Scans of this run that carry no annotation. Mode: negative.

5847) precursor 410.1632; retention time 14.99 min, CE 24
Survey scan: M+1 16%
325.1851 100
326.1888 21
61.9870 21
410.1588 14
102.1051 12
172.0851 11
88.0039 9

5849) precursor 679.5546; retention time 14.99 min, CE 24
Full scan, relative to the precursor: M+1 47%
59.0125 100
92.0717 32
83.0239 27
106.8731 14
303.0880 14
187.9720 13

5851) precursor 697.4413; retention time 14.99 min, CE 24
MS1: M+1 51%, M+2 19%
279.2332 100
505.3212 98
92.0724 35
506.3243 25
637.4106 19

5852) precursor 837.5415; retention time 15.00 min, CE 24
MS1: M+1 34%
61.9870 100
305.2489 92
306.2523 37
752.5563 25
558.3447 24
312.1445 22
337.2807 21
486.8624 20
62.9600 17

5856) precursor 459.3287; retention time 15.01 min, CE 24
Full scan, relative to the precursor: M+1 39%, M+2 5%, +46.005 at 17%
459.3284 100
92.0773 6
92.0722 5
51.0373 4
104.9594 3
68.0426 3

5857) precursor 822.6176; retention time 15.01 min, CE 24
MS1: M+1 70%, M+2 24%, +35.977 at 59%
61.9870 100
281.2491 11
305.2495 7
306.2538 4
92.0731 3
629.5331 3
255.2345 3
627.5284 3
174.8889 3
260.2603 2
628.5242 2
417.0486 2
526.8558 2
590.1489 2

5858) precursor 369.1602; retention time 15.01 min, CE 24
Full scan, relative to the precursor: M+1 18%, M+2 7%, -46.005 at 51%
61.9871 100
311.1686 72
238.9805 55
172.8870 50
265.2641 50
181.1942 44

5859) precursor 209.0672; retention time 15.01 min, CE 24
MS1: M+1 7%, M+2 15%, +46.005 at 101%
209.0666 100
76.9686 38
127.0005 33
119.9615 32
207.0120 28
59.0124 26
191.0564 22
107.9253 21
61.9870 18
164.8947 17
171.8319 13
199.9136 12
123.9894 12
161.9376 12

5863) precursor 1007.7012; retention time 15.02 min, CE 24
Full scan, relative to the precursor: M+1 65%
101.0233 100
368.3593 74
112.9839 69
473.3262 68
222.0623 66
367.4000 66
179.0548 61

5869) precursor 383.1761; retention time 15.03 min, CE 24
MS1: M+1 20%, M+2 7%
59.0126 100
323.1539 36
92.0735 32
297.1536 27
325.1831 11
92.0788 11
255.7942 9
117.0369 9
344.6750 8

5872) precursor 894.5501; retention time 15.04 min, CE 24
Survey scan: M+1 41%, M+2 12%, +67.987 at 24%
281.2500 100
744.5541 62
92.0764 57
283.2637 33
146.9655 33
282.2523 27
745.5518 26
553.5349 21
438.8088 19

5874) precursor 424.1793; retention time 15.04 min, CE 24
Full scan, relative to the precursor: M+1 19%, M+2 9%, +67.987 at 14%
339.2006 100
61.9870 35
340.2066 35
325.1852 19
96.0720 18
83.0489 16
339.0576 15
308.3447 15
68.8849 14

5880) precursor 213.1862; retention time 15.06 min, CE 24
213.1860 100
61.9869 39
180.0336 33
197.9919 21
59.0125 20
124.9573 19
168.9890 18
92.0741 17
203.8547 11
199.9149 9
101.0657 9
102.0222 9
62.0366 8

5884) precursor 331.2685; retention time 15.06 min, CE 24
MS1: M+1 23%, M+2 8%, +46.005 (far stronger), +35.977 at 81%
331.2669 100
112.9848 35
63.0399 20
95.9714 20
143.0847 17

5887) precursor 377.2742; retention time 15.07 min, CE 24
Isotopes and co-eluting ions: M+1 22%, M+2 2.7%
92.0749 100
61.9869 88
233.5906 67
180.2981 58
354.7137 58
83.6196 57
75.8100 56
77.4123 55
127.4233 54
102.3809 53
57.2185 45

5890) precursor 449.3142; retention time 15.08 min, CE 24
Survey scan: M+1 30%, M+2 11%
92.0742 100
61.9871 31
72.9179 25
66.9750 25
83.0638 22

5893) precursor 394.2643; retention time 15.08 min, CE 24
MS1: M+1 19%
59.0126 100
311.1699 74
325.1845 73
61.9870 48
92.0723 30
92.0781 19
326.1894 18
282.0282 12
337.8400 11
302.2537 10
195.1537 10
330.9908 10
326.1327 9
99.8738 9

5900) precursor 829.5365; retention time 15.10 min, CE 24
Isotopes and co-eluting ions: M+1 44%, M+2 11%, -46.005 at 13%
281.2493 100
279.2337 26
61.9869 21
283.2652 16
282.2528 13
744.5560 8
83.0237 8
770.5789 7
756.5912 5
281.2179 5
284.2689 4
745.5585 4
769.6145 4
112.9846 3

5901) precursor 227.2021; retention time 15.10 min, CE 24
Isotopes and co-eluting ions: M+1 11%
227.2017 100
59.0124 17
61.9869 9
92.0751 7
194.1777 5
83.0237 5

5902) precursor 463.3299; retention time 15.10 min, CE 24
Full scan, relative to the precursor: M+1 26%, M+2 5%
59.0125 100
61.9869 31
461.3352 9
311.1689 9
92.0758 8
173.8928 7
216.9857 7
92.8645 7
179.8277 6

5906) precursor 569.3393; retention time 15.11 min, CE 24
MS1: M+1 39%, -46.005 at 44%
391.2348 100
307.9721 39
109.1338 34
313.0929 33

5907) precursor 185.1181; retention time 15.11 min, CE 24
185.1183 100
59.0125 90
61.9870 33
115.9195 23
141.0920 17
83.0239 17
135.9438 17
81.0973 14
56.9019 13

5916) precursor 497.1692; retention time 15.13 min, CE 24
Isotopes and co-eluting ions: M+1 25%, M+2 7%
497.1697 100
92.0763 62
92.0709 22
61.9869 18

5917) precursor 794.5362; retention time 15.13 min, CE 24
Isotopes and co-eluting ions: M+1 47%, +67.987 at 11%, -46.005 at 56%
279.2343 100
281.2485 85
282.2524 68
255.2334 57
283.2570 50
61.9870 37
732.5855 29
726.5464 28
254.2235 22
591.0418 19
359.8521 19
336.0736 18
788.7390 18
671.2517 18

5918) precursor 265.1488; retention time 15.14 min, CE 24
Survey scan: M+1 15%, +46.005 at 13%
265.1487 100
61.9870 20
180.0334 15
112.9842 14
169.9997 11
89.9361 10

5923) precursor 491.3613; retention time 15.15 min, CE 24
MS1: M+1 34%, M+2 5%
92.0749 100
187.3986 48
286.5321 43
418.5808 42
207.3675 38
107.7708 37
215.0216 36
204.7007 34
73.1761 34
74.0728 33
132.1955 33
73.1681 32

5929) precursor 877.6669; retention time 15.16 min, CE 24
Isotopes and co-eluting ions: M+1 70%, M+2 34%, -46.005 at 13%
61.9870 100
281.2485 73
742.6064 44
699.5544 41
158.9745 38
432.1614 34
96.9375 32
96.9438 31
115.9192 30
107.0844 28
161.0925 27
78.9896 24

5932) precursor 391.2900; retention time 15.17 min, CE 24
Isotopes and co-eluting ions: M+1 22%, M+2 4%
59.0125 100
331.2685 2

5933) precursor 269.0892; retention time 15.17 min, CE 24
59.0125 100
92.0761 21
209.0681 19
267.2325 16
237.8716 11
167.1763 10
81.1137 10

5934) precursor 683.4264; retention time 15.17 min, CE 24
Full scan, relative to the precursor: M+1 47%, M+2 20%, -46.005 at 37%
505.3243 100
506.3224 38
637.4180 27
569.6656 18
610.9171 16
183.9513 16
143.9650 15
468.3464 15
342.9201 14
194.0399 14
406.2503 14
420.0688 14
332.7224 14
437.2864 13

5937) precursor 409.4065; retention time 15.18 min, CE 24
409.4049 100
325.1847 70
339.1994 27
340.2042 14
360.9221 13
158.0075 12
279.1620 11
143.8541 11
51.9303 10

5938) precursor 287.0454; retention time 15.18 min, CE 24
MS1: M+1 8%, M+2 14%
154.9466 100
92.0763 48
285.2718 31
59.0124 18
253.8560 17
92.0710 16
260.9781 16
89.9485 15
52.9958 13
56.0700 12

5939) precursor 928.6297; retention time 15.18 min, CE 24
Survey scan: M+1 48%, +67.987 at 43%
141.0164 100
112.9846 53
92.0754 34
127.0004 27
576.5306 17
653.7589 17
344.8990 15
208.9750 13

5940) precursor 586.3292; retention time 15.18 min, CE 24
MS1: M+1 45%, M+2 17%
61.9870 100
422.1869 19
255.8359 17
130.5666 15
112.4181 15
69.7357 14
105.6371 14
55.5303 13
72.4383 13

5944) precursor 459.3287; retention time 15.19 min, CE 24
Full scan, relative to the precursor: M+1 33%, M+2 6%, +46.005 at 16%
459.3280 100
51.0373 4
92.0742 4
381.6945 3
149.0922 3
184.8605 3
219.1599 3
140.8660 2

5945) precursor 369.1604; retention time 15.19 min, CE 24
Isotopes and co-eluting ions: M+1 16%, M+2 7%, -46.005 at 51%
61.9869 100
311.1699 68
367.3619 60
305.2707 49
117.9394 48
268.3087 48
105.9852 45
329.1921 45
266.0149 45
67.8964 43
295.9937 42
221.8752 41

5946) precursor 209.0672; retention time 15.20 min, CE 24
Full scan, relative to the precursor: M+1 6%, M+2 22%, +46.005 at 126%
209.0658 100
76.9687 44
127.0003 26
119.9615 24
191.0559 24
164.8949 20
92.0750 17
59.0125 16
90.9223 14
105.1372 11
120.8959 11
120.9387 10
128.0889 10
140.8977 10

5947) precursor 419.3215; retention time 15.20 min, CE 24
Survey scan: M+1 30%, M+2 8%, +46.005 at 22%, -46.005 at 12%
59.0125 100
92.0743 91
417.2133 61
413.7805 46
290.7225 46
135.9454 43
100.8612 42
168.1436 40
112.9490 40

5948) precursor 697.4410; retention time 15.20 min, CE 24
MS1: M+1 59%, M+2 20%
505.3225 100
279.2339 57
92.0722 54
92.0781 36
538.1769 23
242.1924 23
533.3056 23
611.5002 21
179.8564 21
259.2476 21
61.9509 17

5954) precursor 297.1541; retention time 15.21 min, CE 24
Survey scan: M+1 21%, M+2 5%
297.1539 100
92.0737 12

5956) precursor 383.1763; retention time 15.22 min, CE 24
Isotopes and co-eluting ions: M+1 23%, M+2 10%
59.0126 100
323.1545 38
92.0751 27
282.1274 10
61.9870 9
137.1237 9
85.0570 9
212.0168 8
59.9409 7

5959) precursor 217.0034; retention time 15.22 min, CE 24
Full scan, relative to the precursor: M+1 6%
59.0125 100
215.0097 66
217.0030 46
174.9924 37
154.9471 27
215.1668 19
61.9870 16
79.0641 14

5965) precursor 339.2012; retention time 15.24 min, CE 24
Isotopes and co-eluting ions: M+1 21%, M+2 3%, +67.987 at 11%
339.2006 100
92.0732 7
61.9870 4
101.1223 3
101.0242 2
89.9992 2

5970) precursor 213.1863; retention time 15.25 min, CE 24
213.1857 100
61.9871 46
92.0738 34
124.9574 15
59.0124 13
180.0332 11
106.8836 10
107.0527 8
114.9914 8

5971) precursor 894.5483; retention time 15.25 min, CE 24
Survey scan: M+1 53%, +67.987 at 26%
281.2498 100
744.5524 82
283.2658 41
92.0756 39
745.5636 30
655.0146 25
576.3130 23
279.2320 21

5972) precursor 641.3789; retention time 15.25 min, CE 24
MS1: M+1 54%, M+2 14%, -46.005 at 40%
463.2741 100
595.3722 62
505.3198 51
596.7704 41
68.8931 36
68.9678 32

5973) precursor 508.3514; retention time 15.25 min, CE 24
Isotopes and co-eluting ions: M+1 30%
59.0126 100
61.9869 63
329.3395 16
208.2365 15
130.0541 12
56.9538 11

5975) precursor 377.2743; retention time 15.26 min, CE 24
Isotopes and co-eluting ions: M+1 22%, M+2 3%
92.0762 100
112.9848 78
270.9301 66
142.8582 63
237.2733 61
250.8390 58

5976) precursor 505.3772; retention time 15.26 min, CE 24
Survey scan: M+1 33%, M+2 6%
59.0125 100
459.3266 14
92.0743 8
445.3587 6
460.3333 5
449.6681 3
437.4871 3
403.7009 3
133.9645 2

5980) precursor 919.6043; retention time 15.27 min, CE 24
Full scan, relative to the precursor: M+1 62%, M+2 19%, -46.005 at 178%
158.9751 100
741.6086 70
115.9195 57
742.6094 29
92.0717 29
100.9325 28
92.0773 25
127.0005 24
268.9240 16
777.0665 15
896.7273 15
425.8703 14
281.2521 14
164.9573 13

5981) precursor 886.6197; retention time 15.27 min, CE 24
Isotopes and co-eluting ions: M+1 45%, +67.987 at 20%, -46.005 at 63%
127.0005 100
141.0162 95
92.0754 75
112.9848 31
749.4493 16
143.9686 14

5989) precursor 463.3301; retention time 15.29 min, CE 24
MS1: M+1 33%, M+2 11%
59.0125 100
61.9870 16
92.0742 11
461.3355 10
93.0301 8
82.8792 7
340.7506 7
71.9160 6

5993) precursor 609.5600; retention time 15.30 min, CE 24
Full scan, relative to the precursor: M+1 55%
92.0740 100
107.9999 22
472.2908 22
121.0431 22
386.7043 22
93.9208 20
493.4503 20
130.0974 19

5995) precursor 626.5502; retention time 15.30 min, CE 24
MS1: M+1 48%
61.9870 100
132.5900 11
119.2919 10
85.1992 10
72.4916 10
65.4218 9
60.2023 9
62.3701 8

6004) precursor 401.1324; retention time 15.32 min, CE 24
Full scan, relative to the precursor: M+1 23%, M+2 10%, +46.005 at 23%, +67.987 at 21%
269.0341 100
234.9768 52
341.1118 50
112.9846 49
59.0124 40
177.9679 32
89.0230 31
202.1410 28
297.3334 28
235.9729 28
141.0157 28
83.8718 27
126.9996 25
77.9214 22

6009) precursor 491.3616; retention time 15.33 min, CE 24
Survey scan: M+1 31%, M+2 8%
89.0232 100
431.8203 87
380.8855 75
396.9637 73
148.9488 70
67.0740 58
66.0480 56

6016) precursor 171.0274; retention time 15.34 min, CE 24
127.0754 100
126.0553 76
89.0231 59
148.9904 43
127.1119 41
59.0125 38
83.0237 32
150.9860 30
100.9665 14
169.0866 13
108.0440 13
103.9554 12
128.0791 10
99.0435 10

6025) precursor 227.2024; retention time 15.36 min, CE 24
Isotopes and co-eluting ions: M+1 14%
227.2019 100
78.9575 7
82.8806 6

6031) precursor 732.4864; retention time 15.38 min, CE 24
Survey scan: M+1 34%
92.0716 100
92.0765 98
556.1511 62
180.9565 62
589.8093 61
106.0531 60
715.9939 59

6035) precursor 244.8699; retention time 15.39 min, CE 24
242.8729 100
244.8706 14
224.8623 7
164.8960 3
157.1534 3
156.8948 2
239.0159 2
168.0150 2
71.0794 2

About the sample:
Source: Homo sapiens
Instrument: Thermo Q Exactive Orbitrap
Study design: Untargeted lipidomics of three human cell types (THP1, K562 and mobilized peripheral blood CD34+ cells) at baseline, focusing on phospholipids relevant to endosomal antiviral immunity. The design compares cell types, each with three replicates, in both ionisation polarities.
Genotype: IFITM3 overexpression
Strain: THP1
Material: cultured cells
This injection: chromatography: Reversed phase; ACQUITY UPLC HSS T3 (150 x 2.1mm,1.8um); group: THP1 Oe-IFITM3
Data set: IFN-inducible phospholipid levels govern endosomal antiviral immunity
